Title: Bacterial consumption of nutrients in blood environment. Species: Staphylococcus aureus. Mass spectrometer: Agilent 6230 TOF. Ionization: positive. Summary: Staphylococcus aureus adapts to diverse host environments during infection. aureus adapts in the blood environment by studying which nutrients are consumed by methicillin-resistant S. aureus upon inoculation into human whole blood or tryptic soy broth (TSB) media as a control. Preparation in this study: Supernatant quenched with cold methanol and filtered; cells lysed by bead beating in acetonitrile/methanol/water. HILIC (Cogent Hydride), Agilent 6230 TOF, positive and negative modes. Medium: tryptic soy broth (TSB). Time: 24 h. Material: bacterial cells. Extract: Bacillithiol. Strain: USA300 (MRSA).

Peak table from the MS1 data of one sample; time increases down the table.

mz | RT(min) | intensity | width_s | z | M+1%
330.343 | 4.66 | 1.4e4 | 9 | - | -
605.147 | 4.66 | 7.9e3 | 61 | - | -
222.189 | 4.66 | 7.0e3 | 6 | - | -
158.102 | 4.66 | 6.7e3 | 72 | - | -
423.233 | 4.66 | 6.6e3 | 33 | - | -
123.972 | 4.66 | 6.2e3 | 94 | - | -
107.048 | 4.68 | 7.0e3 | 89 | - | -
142.093 | 4.68 | 6.0e3 | 4 | - | -
127.074 | 4.70 | 1.9e4 | 107 | - | -
182.018 | 4.70 | 1.2e4 | 114 | - | -
522.321 | 4.70 | 6.9e3 | 64 | - | -
192.039 | 4.71 | 7.1e3 | 4 | - | -
436.218 | 4.71 | 6.3e3 | 48 | - | -
108.042 | 4.73 | 4.0e4 | 111 | - | -
305.165 | 4.73 | 3.6e4 | 134 | - | -
412.382 | 4.73 | 1.1e4 | 14 | - | -
210.118 | 4.73 | 1.0e4 | 17 | - | -
327.213 | 4.73 | 6.5e3 | 21 | - | -
389.144 | 4.73 | 6.2e3 | 23 | - | -
472.297 | 4.75 | 4.2e4 | 12 | - | -
484.442 | 4.75 | 2.7e4 | 15 | 1 | 34
494.280 | 4.75 | 1.3e4 | 16 | - | -
563.263 | 4.75 | 7.4e3 | 41 | - | -
290.268 | 4.75 | 6.6e3 | 13 | - | -
150.129 | 4.76 | 4.0e4 | 234 | - | -
479.323 | 4.76 | 1.1e4 | 5 | - | -
310.317 | 4.76 | 7.8e3 | 51 | - | -
386.304 | 4.76 | 7.3e3 | 46 | - | -
365.194 | 4.76 | 7.3e3 | 26 | - | -
132.004 | 4.78 | 3.9e4 | 62 | - | -
173.081 | 4.78 | 3.1e4 | 73 | - | -
525.292 | 4.78 | 1.2e4 | 15 | - | -
472.115 | 4.78 | 7.6e3 | 79 | - | -
371.320 | 4.78 | 6.8e3 | 16 | - | -
417.047 | 4.80 | 4.3e4 | 82 | 1 | 22
111.044 | 4.80 | 1.8e4 | 108 | - | -
245.133 | 4.80 | 9.4e3 | 13 | - | -
247.223 | 4.80 | 8.5e3 | 16 | - | -
199.132 | 4.80 | 7.8e3 | 74 | - | -
431.176 | 4.80 | 6.3e3 | 28 | - | -
255.284 | 4.80 | 5.9e3 | 13 | - | -
302.312 | 4.81 | 3.0e4 | 16 | - | -
549.085 | 4.81 | 2.6e4 | 18 | 1 | 20
103.130 | 4.81 | 1.8e4 | 106 | - | -
158.966 | 4.81 | 1.0e4 | 76 | - | -
178.130 | 4.81 | 1.0e4 | 53 | - | -
340.254 | 4.81 | 7.9e3 | 23 | - | -
358.987 | 4.83 | 4.2e4 | 79 | 1 | 17
508.223 | 4.83 | 2.2e4 | 12 | - | -
185.118 | 4.83 | 1.8e4 | 102 | - | -
341.266 | 4.83 | 1.5e4 | 101 | - | -
206.071 | 4.83 | 1.3e4 | 16 | - | -
330.340 | 4.83 | 1.2e4 | 6 | - | -
83.051 | 4.83 | 7.5e3 | 21 | - | -
408.324 | 4.83 | 6.9e3 | 45 | - | -
509.246 | 4.83 | 6.7e3 | 9 | - | -
230.253 | 4.85 | 1.8e4 | 19 | - | -
82.945 | 4.85 | 1.5e4 | 109 | - | -
367.145 | 4.85 | 8.2e3 | 7 | - | -
148.118 | 4.85 | 7.6e3 | 7 | - | -
408.193 | 4.85 | 7.5e3 | 52 | - | -
397.222 | 4.85 | 7.4e3 | 55 | - | -
425.201 | 4.85 | 7.0e3 | 18 | - | -
400.014 | 4.85 | 6.9e3 | 65 | - | -
312.116 | 4.86 | 3.8e4 | 18 | 1 | 20
125.060 | 4.86 | 2.9e4 | 114 | - | -
412.152 | 4.86 | 1.8e4 | 57 | - | -
207.067 | 4.86 | 1.6e4 | 47 | - | -
250.184 | 4.86 | 7.9e3 | 103 | - | -
372.131 | 4.86 | 6.1e3 | 47 | - | -
384.351 | 4.86 | 5.9e3 | 20 | - | -
173.033 | 4.88 | 3.5e4 | 61 | - | -
110.058 | 4.88 | 2.6e4 | 113 | - | -
169.087 | 4.88 | 2.4e4 | 127 | - | -
536.292 | 4.88 | 1.0e4 | 33 | - | -
320.212 | 4.88 | 7.9e3 | 14 | - | -
208.091 | 4.88 | 7.8e3 | 8 | - | -
318.245 | 4.88 | 7.2e3 | 64 | - | -
320.258 | 4.88 | 6.3e3 | 19 | - | -
451.216 | 4.88 | 5.8e3 | 53 | - | -
141.088 | 4.90 | 2.9e4 | 109 | - | -
532.292 | 4.90 | 7.8e3 | 6 | - | -
187.095 | 4.90 | 6.6e3 | 7 | - | -
284.336 | 4.91 | 1.1e4 | 13 | - | -
425.193 | 4.91 | 8.5e3 | 18 | - | -
237.078 | 4.91 | 7.5e3 | 9 | - | -
244.268 | 4.91 | 6.1e3 | 17 | - | -
149.021 | 4.93 | 2.6e4 | 62 | - | -
116.119 | 4.93 | 1.1e4 | 49 | - | -
242.136 | 4.93 | 9.5e3 | 40 | - | -
136.125 | 4.93 | 7.7e3 | 11 | - | -
402.359 | 4.93 | 6.9e3 | 12 | - | -
381.140 | 4.93 | 6.6e3 | 71 | - | -
359.242 | 4.93 | 6.2e3 | 22 | - | -
458.383 | 4.93 | 6.2e3 | 18 | - | -
743.480 | 4.93 | 6.2e3 | 55 | - | -
80.049 | 4.95 | 4.4e4 | 134 | - | -
200.241 | 4.95 | 1.4e4 | 13 | - | -
372.253 | 4.95 | 1.4e4 | 14 | - | -
429.170 | 4.95 | 1.3e4 | 82 | - | -
